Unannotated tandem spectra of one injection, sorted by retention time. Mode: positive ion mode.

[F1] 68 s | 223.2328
111.053   3, 119.053   1, 143.116   8, 147.085   6, 152.021   1, 153.022   4, 161.128   6, 165.078   25, 166.959   7, 175.042   1, 178.118   13, 181.045   90, 182.899   7, 190.927   3, 192.969   4, 195.022   5, 200.959   4, 203.063   28, 204.020   2, 205.075   100, 206.022   11, 208.021   1

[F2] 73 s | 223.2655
111.044   6, 122.147   17, 135.147   4, 143.991   12, 146.866   12, 151.137   8, 162.895   3, 165.099   7, 167.211   6, 175.084   11, 176.995   19, 177.197   12, 181.046   56, 183.024   6, 190.939   10, 193.114   5, 193.959   7, 199.020   3, 203.060   66, 204.022   4, 205.015   100, 205.960   7

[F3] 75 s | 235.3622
119.078   12, 131.103   14, 133.090   12, 139.038   13, 147.052   21, 151.083   16, 157.125   37, 159.105   100, 161.094   12, 173.085   12, 175.082   73, 176.052   27, 185.058   33, 189.104   78, 191.094   49, 193.101   20, 203.080   50, 203.862   11, 205.174   15, 206.990   24, 216.032   11, 217.080   24

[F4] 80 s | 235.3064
131.081   25, 138.971   15, 144.086   13, 147.107   41, 151.094   14, 157.092   39, 159.107   96, 161.064   25, 174.109   17, 175.093   53, 176.111   30, 179.147   18, 185.088   37, 188.019   13, 189.106   100, 189.975   13, 191.114   71, 193.066   39, 203.077   58, 207.061   38, 216.058   12, 217.025   26

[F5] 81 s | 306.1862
140.086   1, 164.148   2, 174.050   2, 190.112   15, 214.164   1, 258.143   1, 268.104   1, 270.201   15, 271.210   2, 278.138   1, 286.181   31, 287.209   7, 288.188   100, 289.208   13

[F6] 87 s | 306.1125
105.065   1, 109.046   3, 134.178   1, 160.087   1, 164.085   3, 172.063   1, 174.026   1, 190.104   14, 222.993   1, 243.085   1, 270.150   11, 276.901   1, 286.216   31, 286.879   3, 287.219   6, 288.202   100, 289.177   9, 304.011   1

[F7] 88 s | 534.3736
410.016   2, 444.095   5, 471.051   3, 473.067   3, 474.043   11, 474.856   2, 475.096   4, 476.159   2, 478.007   2, 486.017   8, 487.055   3, 489.089   2, 492.064   2, 503.041   4, 504.054   100, 505.047   31, 506.031   7, 514.994   6, 515.146   2, 516.004   3, 517.042   40, 518.054   14

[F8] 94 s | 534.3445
252.929   1, 330.946   2, 444.076   4, 462.122   2, 470.985   2, 472.169   1, 474.066   9, 475.081   4, 486.065   4, 486.946   2, 488.009   2, 489.977   2, 491.942   2, 492.147   2, 503.098   5, 504.052   100, 505.032   29, 506.026   6, 515.031   6, 516.020   7, 517.058   53, 518.033   15

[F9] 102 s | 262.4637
105.110   2, 152.089   3, 160.959   2, 174.192   4, 175.954   3, 180.029   5, 199.194   3, 203.147   3, 216.122   3, 218.006   2, 218.278   5, 219.984   5, 225.081   2, 227.053   4, 232.987   2, 234.996   5, 238.015   2, 242.116   2, 243.075   18, 244.165   100, 244.885   2, 245.181   21

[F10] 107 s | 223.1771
121.091   11, 133.989   5, 137.178   6, 147.085   26, 162.017   7, 162.928   4, 165.115   6, 171.085   18, 175.098   23, 177.098   18, 177.965   6, 178.960   11, 181.077   76, 183.022   5, 185.053   4, 191.036   5, 194.990   7, 200.897   9, 203.012   6, 205.074   100, 206.119   6, 208.053   5

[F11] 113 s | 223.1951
118.991   3, 133.022   5, 135.178   2, 137.080   5, 144.990   2, 147.022   17, 161.116   10, 163.036   3, 165.021   6, 173.177   3, 177.083   22, 179.022   9, 181.084   94, 183.025   8, 185.084   15, 193.085   23, 198.865   3, 203.160   18, 204.116   7, 205.014   100, 206.027   21, 207.053   2

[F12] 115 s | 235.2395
117.065   12, 131.096   20, 133.057   9, 139.063   11, 144.074   8, 147.075   41, 151.086   13, 157.053   30, 159.108   100, 161.042   20, 165.101   10, 175.092   65, 176.144   37, 179.088   11, 185.115   31, 189.072   94, 191.120   64, 193.092   25, 203.066   75, 205.086   26, 207.057   28, 217.051   23

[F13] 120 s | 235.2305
119.137   13, 131.078   23, 135.089   13, 137.150   10, 147.047   23, 151.084   17, 157.083   42, 159.084   100, 161.062   25, 165.048   12, 175.056   57, 176.047   23, 179.112   10, 185.020   43, 189.098   66, 190.019   10, 191.124   74, 193.102   34, 203.095   39, 205.126   13, 207.104   35, 217.080   13

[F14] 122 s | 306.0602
105.101   2, 117.078   1, 164.102   3, 190.109   11, 245.037   2, 258.088   2, 268.117   2, 270.219   17, 271.077   1, 275.078   3, 276.920   2, 277.096   1, 280.771   6, 281.745   2, 284.980   2, 285.870   2, 286.200   33, 287.080   6, 287.280   2, 288.190   100, 289.159   8, 304.199   1

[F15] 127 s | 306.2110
157.128   1, 172.096   2, 174.077   1, 190.068   10, 191.050   2, 230.049   1, 247.244   1, 265.084   1, 268.139   2, 270.220   12, 271.149   2, 276.934   1, 284.908   1, 286.206   28, 287.199   6, 288.194   100, 289.187   10

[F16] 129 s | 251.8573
116.114   7, 137.141   8, 139.096   9, 141.026   11, 158.005   7, 164.140   22, 167.009   13, 175.194   7, 177.914   7, 191.039   9, 193.071   7, 205.068   13, 206.058   68, 207.015   14, 209.063   15, 219.013   9, 222.948   11, 224.001   15, 228.925   10, 232.137   100, 233.102   52, 234.048   11

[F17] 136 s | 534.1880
444.064   4, 445.083   2, 458.038   2, 462.120   2, 470.052   2, 471.090   3, 474.070   11, 475.019   6, 486.046   6, 486.964   2, 488.819   2, 489.368   2, 494.056   2, 498.929   1, 503.086   5, 504.064   100, 505.029   22, 506.079   5, 515.076   6, 516.067   2, 517.058   52, 518.017   12

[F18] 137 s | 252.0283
116.038   15, 125.117   9, 160.014   10, 162.036   9, 164.015   39, 174.055   11, 175.055   12, 176.062   11, 178.053   31, 192.041   13, 192.943   9, 205.064   15, 206.108   100, 206.942   15, 209.056   28, 219.114   28, 220.027   12, 223.068   32, 232.077   74, 233.057   99, 233.998   14, 236.106   10

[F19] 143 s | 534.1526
307.928   2, 444.080   6, 445.049   3, 471.998   2, 474.067   12, 475.012   4, 476.058   2, 486.001   2, 486.963   2, 487.970   2, 502.837   2, 503.117   5, 504.033   100, 505.076   28, 506.145   3, 507.991   2, 513.382   2, 515.036   7, 516.000   4, 517.034   49, 518.029   7, 520.558   2

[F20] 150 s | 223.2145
119.126   4, 122.991   7, 144.991   6, 148.054   5, 151.022   2, 165.053   6, 172.897   5, 176.991   4, 178.083   8, 180.053   4, 181.079   70, 183.012   20, 191.147   6, 193.100   9, 197.959   7, 202.997   13, 203.162   14, 203.907   9, 204.082   7, 205.035   100, 205.223   10, 207.995   16

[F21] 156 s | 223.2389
109.116   5, 111.084   5, 123.103   18, 126.063   2, 137.116   3, 144.972   5, 146.966   6, 147.133   6, 163.034   4, 164.934   7, 165.103   8, 175.053   3, 177.147   3, 177.959   5, 178.991   9, 181.046   97, 191.063   13, 194.013   16, 202.771   3, 203.077   30, 203.928   3, 205.008   100

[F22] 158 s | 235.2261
119.094   13, 131.152   20, 139.094   16, 144.138   15, 147.079   45, 151.137   17, 157.073   27, 159.121   100, 161.125   16, 162.076   12, 165.081   12, 175.070   67, 176.055   25, 185.054   29, 188.033   11, 189.097   92, 190.004   16, 191.091   95, 193.070   17, 203.081   51, 207.082   31, 217.024   32

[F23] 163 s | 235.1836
119.119   16, 131.061   25, 139.055   17, 147.110   35, 151.124   14, 157.085   61, 159.106   100, 161.069   13, 165.128   10, 173.014   14, 175.092   69, 176.108   23, 179.057   13, 185.074   50, 189.108   81, 189.934   11, 191.131   43, 193.082   40, 202.079   10, 203.084   42, 207.083   34, 217.129   27

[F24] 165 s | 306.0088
105.086   2, 107.039   1, 134.104   2, 165.090   2, 172.161   2, 174.137   1, 190.094   14, 212.178   1, 214.164   2, 224.959   1, 237.142   2, 257.052   2, 270.168   12, 273.080   3, 280.786   8, 285.744   1, 286.168   34, 287.217   10, 288.207   100, 288.719   2, 289.275   6, 295.367   1

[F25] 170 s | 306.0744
190.127   12, 191.070   1, 234.069   3, 242.937   1, 258.099   1, 263.960   1, 267.986   1, 270.211   8, 271.091   1, 280.765   1, 286.095   34, 286.280   7, 287.185   9, 288.200   100, 289.104   3, 289.294   2, 303.821   1

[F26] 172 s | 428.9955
223.092   6, 226.024   2, 294.945   12, 295.962   5, 310.150   4, 337.335   2, 353.098   2, 369.039   7, 371.041   3, 384.154   2, 386.983   4, 392.913   3, 397.093   5, 398.069   100, 399.046   27, 400.021   6, 404.228   2, 409.026   4, 410.046   5, 410.998   7, 411.186   3, 411.957   3

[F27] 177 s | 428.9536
223.077   7, 267.276   3, 269.082   3, 294.963   24, 310.190   4, 339.968   3, 350.986   4, 353.025   3, 369.075   7, 381.941   2, 383.009   4, 384.065   3, 397.132   4, 398.056   100, 399.042   26, 400.122   2, 407.859   2, 409.063   5, 409.888   2, 410.729   3, 411.092   9, 412.001   9

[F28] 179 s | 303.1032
161.022   2, 169.124   1, 178.116   1, 195.074   2, 204.208   1, 209.111   2, 217.179   3, 230.990   2, 237.117   1, 243.053   2, 253.074   2, 259.303   1, 265.093   2, 267.060   2, 268.249   3, 278.836   2, 280.761   17, 283.072   86, 284.121   58, 285.088   100, 286.129   17, 301.138   2

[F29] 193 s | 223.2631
103.116   19, 109.083   5, 123.098   28, 134.959   9, 137.053   4, 138.021   4, 147.181   6, 163.178   5, 164.899   19, 165.088   4, 175.025   8, 176.034   5, 177.128   12, 178.166   4, 179.049   10, 181.033   100, 182.093   6, 193.031   11, 203.140   35, 204.022   7, 204.217   4, 205.040   96

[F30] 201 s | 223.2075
100.023   3, 119.025   16, 125.022   6, 135.052   3, 147.059   23, 148.019   3, 148.959   11, 155.020   3, 161.042   20, 163.116   20, 165.072   4, 166.051   4, 175.116   7, 176.070   9, 177.111   32, 178.078   16, 181.056   32, 189.833   3, 190.895   3, 202.875   12, 203.139   42, 205.055   100

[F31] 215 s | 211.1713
107.132   7, 111.053   14, 138.121   46, 155.047   38, 163.012   7, 166.995   27, 174.182   19, 175.151   18, 179.147   21, 181.175   38, 181.803   9, 182.064   6, 183.134   100, 190.943   36, 192.089   49, 193.991   9, 194.193   33, 206.928   5

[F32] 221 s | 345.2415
169.069   18, 170.060   2, 267.081   1, 313.094   100, 314.089   14, 325.101   1, 326.061   2, 327.092   7, 328.085   4

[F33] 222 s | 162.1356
117.035   100, 126.991   18, 141.916   84, 143.924   24, 159.975   69

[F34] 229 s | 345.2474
169.003   17, 170.054   6, 181.989   9, 199.078   27, 201.051   6, 251.205   6, 253.178   6, 281.198   6, 284.130   12, 285.131   9, 289.084   6, 295.101   9, 297.998   7, 301.902   8, 310.986   10, 313.096   100, 314.103   15, 316.140   7, 325.167   14, 326.069   23, 327.154   84, 328.199   57

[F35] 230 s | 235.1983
131.117   17, 144.059   10, 147.050   24, 151.055   12, 157.077   37, 159.070   100, 161.102   8, 165.107   9, 173.105   12, 175.093   53, 176.122   28, 179.118   18, 185.041   47, 189.062   62, 189.929   11, 191.111   47, 193.078   21, 202.032   12, 203.105   39, 205.013   9, 207.032   18, 217.100   30

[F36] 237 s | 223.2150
105.022   6, 107.053   5, 109.138   13, 123.114   11, 132.991   8, 140.897   8, 145.022   8, 149.104   10, 161.116   9, 164.994   15, 173.084   13, 177.000   8, 179.025   8, 181.061   100, 183.016   7, 191.000   15, 193.062   17, 203.115   68, 204.031   28, 205.106   61, 205.254   9, 205.985   6

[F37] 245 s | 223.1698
145.084   5, 149.041   9, 160.084   7, 162.979   6, 165.035   41, 166.115   3, 175.022   7, 175.216   5, 176.147   6, 177.084   27, 178.147   6, 179.055   3, 181.033   74, 182.052   4, 182.984   12, 185.022   6, 189.053   3, 191.022   10, 192.959   3, 203.047   33, 204.099   7, 205.075   100

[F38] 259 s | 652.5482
227.009   6, 244.079   87, 245.049   16, 381.188   6, 409.253   17, 429.091   6, 440.199   100, 441.238   11, 501.292   6, 553.398   5, 587.984   5, 588.925   12, 590.009   7, 590.971   7, 604.972   11, 606.907   6, 615.009   5, 616.045   5, 617.042   6, 621.050   5, 633.809   8, 636.054   6

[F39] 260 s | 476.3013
208.107   4, 216.057   5, 254.021   20, 255.983   5, 342.959   4, 383.162   6, 412.023   7, 413.146   24, 414.079   5, 415.126   10, 431.171   17, 432.089   9, 445.139   11, 446.118   7, 446.958   4, 448.019   5, 455.044   4, 457.098   33, 458.174   12, 459.237   100, 460.233   19, 461.301   5

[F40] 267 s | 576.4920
178.204   3, 183.124   23, 211.137   32, 212.103   7, 223.171   10, 251.133   57, 252.076   4, 326.153   82, 327.189   19, 392.231   4, 433.205   5, 439.276   14, 460.730   3, 461.282   100, 462.224   26, 463.220   4, 510.397   2, 512.076   4, 517.080   3, 530.025   3, 557.263   3, 558.257   10

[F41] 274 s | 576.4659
183.123   21, 211.128   25, 223.138   10, 251.139   49, 252.137   4, 326.177   81, 327.141   9, 363.710   3, 391.913   3, 414.435   4, 433.345   5, 438.967   4, 439.270   9, 443.118   13, 443.478   4, 461.233   100, 462.248   23, 512.129   8, 557.043   5, 558.229   9, 558.815   5, 559.109   3

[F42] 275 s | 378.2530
195.094   16, 197.126   16, 232.070   13, 244.045   52, 251.133   42, 252.055   15, 253.187   13, 266.131   13, 296.106   19, 299.066   19, 302.080   22, 334.112   100, 335.068   20, 342.074   13, 342.888   12, 346.078   13, 350.108   29, 356.086   12, 359.122   72, 360.064   56, 360.992   18, 361.235   34

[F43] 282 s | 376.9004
242.017   5, 243.030   18, 244.054   19, 245.098   3, 256.075   35, 257.071   100, 258.051   11, 268.052   2, 269.045   3, 282.059   3, 283.070   1, 289.059   3, 317.067   4, 327.030   1, 334.071   1, 339.961   1, 341.055   2, 343.056   4, 358.144   3, 359.149   3, 360.067   57, 361.045   7

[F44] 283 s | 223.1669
103.053   6, 104.053   5, 109.141   10, 127.107   8, 133.019   6, 163.170   13, 165.008   10, 175.115   26, 177.124   36, 178.128   19, 178.994   5, 179.213   8, 181.111   100, 182.928   15, 183.205   12, 190.085   9, 190.988   12, 203.093   50, 203.950   18, 205.089   44, 205.229   6, 207.021   5

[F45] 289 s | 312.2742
115.129   7, 117.096   22, 118.049   6, 121.165   6, 137.097   4, 143.030   11, 145.064   100, 145.993   6, 160.044   4, 162.025   12, 175.979   10, 177.030   73, 186.051   4, 188.021   21, 192.047   9, 195.042   5, 218.073   29, 219.113   7, 235.106   13, 267.058   9, 294.096   5, 295.055   10

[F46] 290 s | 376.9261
158.079   6, 197.084   6, 235.147   4, 242.984   21, 244.057   25, 245.046   6, 249.093   4, 251.088   15, 256.061   47, 257.079   100, 258.050   8, 269.103   6, 285.004   5, 289.115   5, 317.050   7, 331.134   5, 340.116   11, 357.130   15, 358.110   20, 359.150   16, 360.080   69, 361.103   9

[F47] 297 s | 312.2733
117.099   21, 143.068   20, 145.069   100, 146.025   18, 147.060   12, 160.047   11, 161.992   29, 177.053   87, 188.040   35, 194.973   12, 218.014   27, 251.181   11, 253.012   20, 253.989   20, 255.023   14, 267.090   15, 283.136   28, 292.177   19, 293.052   67, 293.268   13, 294.165   42, 295.035   20

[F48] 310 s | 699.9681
456.115   3, 457.099   26, 458.085   16, 494.213   4, 555.054   3, 608.964   3, 621.770   3, 623.828   4, 637.065   4, 649.813   3, 651.883   4, 653.151   3, 653.873   3, 660.879   4, 662.964   5, 664.806   3, 679.851   64, 680.856   33, 681.166   6, 681.820   100, 682.748   24, 682.909   5

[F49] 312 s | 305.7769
133.113   2, 164.069   2, 190.100   15, 223.009   4, 234.000   2, 240.975   6, 243.003   2, 245.056   12, 257.265   2, 258.194   2, 263.163   2, 268.150   4, 270.208   11, 273.203   2, 274.951   78, 275.902   4, 276.972   7, 280.734   5, 286.205   38, 287.102   20, 288.210   100, 296.303   2

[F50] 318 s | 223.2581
105.143   18, 107.022   11, 118.990   17, 133.001   14, 135.084   12, 137.138   13, 144.999   17, 147.177   38, 150.959   15, 161.082   11, 165.138   55, 173.072   19, 177.142   11, 178.030   13, 179.087   38, 180.935   19, 182.022   15, 185.065   15, 195.241   18, 203.078   70, 204.998   100, 205.133   19

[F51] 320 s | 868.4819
394.294   4, 395.277   1, 396.369   2, 412.344   16, 413.347   5, 414.346   9, 415.358   2, 576.253   1, 720.437   41, 721.425   30, 722.438   35, 723.447   12, 724.457   3, 850.478   82, 850.872   2, 851.471   43, 852.526   4, 862.447   2, 863.507   3, 866.461   100, 866.851   1

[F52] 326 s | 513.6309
171.115   3, 199.098   5, 245.085   100, 246.096   9, 355.111   11, 355.869   2, 356.145   7, 373.197   29, 373.798   2, 374.160   4, 375.022   1, 414.170   31, 414.682   10, 415.198   5, 415.693   4, 448.053   2, 485.893   2, 486.173   5, 487.087   3, 487.866   2, 493.732   2, 497.250   4

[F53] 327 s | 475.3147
167.113   5, 195.162   54, 196.171   5, 223.085   100, 224.113   12, 251.046   47, 252.071   8, 253.082   2, 335.209   2, 397.202   2, 411.195   2, 415.082   2, 439.174   56, 439.805   2, 440.124   11, 441.142   2, 441.301   2, 444.189   2, 456.051   2, 457.134   93, 458.161   15, 459.186   9

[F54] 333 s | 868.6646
378.315   34, 379.352   5, 394.330   6, 396.297   12, 398.358   3, 412.300   6, 414.315   24, 415.370   7, 558.480   2, 576.199   3, 704.404   3, 705.424   3, 720.347   9, 721.373   5, 722.400   100, 723.454   41, 724.426   17, 850.478   56, 851.488   29, 852.446   4, 866.422   28, 866.680   4

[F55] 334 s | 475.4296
167.025   10, 195.179   32, 223.103   88, 224.135   9, 251.085   50, 383.058   8, 413.072   24, 430.185   13, 432.126   11, 438.106   18, 439.144   46, 440.048   15, 441.222   8, 442.170   10, 445.228   14, 455.442   10, 455.936   8, 456.138   23, 457.160   100, 458.191   47, 459.155   28, 460.116   10

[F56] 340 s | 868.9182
378.299   8, 379.327   4, 380.315   17, 381.357   5, 396.319   8, 412.358   4, 414.329   13, 415.336   4, 416.404   7, 704.380   8, 705.442   4, 706.504   6, 720.481   11, 721.425   6, 722.415   53, 723.400   25, 724.399   35, 850.522   100, 851.488   44, 852.465   24, 863.497   3, 866.428   66

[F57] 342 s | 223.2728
117.085   7, 126.084   11, 133.115   5, 135.004   8, 136.147   12, 145.141   14, 147.148   11, 149.173   15, 159.897   5, 161.011   32, 162.053   12, 163.066   13, 164.084   5, 164.865   10, 176.803   9, 177.110   10, 179.081   21, 181.074   97, 190.897   5, 203.194   61, 204.149   10, 205.062   100

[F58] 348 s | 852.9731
380.345   3, 398.352   19, 399.365   6, 560.401   2, 561.278   1, 706.422   100, 707.399   47, 708.417   14

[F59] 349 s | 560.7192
157.011   1, 170.025   1, 253.206   4, 339.269   2, 352.223   1, 366.303   5, 367.323   4, 380.321   28, 381.277   6, 381.420   2, 384.389   6, 398.325   100, 399.323   30, 400.305   3, 440.323   1, 528.280   1, 544.271   2

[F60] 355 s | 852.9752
380.333   3, 381.392   2, 398.335   18, 399.286   4, 560.393   4, 561.384   2, 706.404   100, 707.363   43, 708.411   12, 709.527   1

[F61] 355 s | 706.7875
366.316   3, 367.404   1, 380.326   7, 381.347   2, 398.341   48, 399.334   15, 560.372   100, 561.322   40, 562.341   8

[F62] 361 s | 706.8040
366.268   2, 380.284   6, 381.381   2, 398.367   38, 399.348   10, 560.340   100, 561.315   34, 562.309   8, 563.313   1, 575.295   1

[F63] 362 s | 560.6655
157.043   2, 286.303   3, 366.319   9, 367.329   2, 368.370   3, 380.318   23, 381.294   8, 389.236   2, 398.321   100, 399.302   24, 403.190   3, 449.880   3, 477.270   3, 486.221   4, 515.148   3, 517.292   2, 533.201   15, 534.166   3, 541.235   6, 542.121   4, 543.151   5, 544.230   4

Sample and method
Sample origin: Fungi
Mass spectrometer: amaZon X
Preparation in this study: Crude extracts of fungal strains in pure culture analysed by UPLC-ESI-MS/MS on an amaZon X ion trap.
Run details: material: crude extract of pure fungal culture; setting: root endosphere isolate; method: UPLC-ESI-MS/MS, amaZon X
Study: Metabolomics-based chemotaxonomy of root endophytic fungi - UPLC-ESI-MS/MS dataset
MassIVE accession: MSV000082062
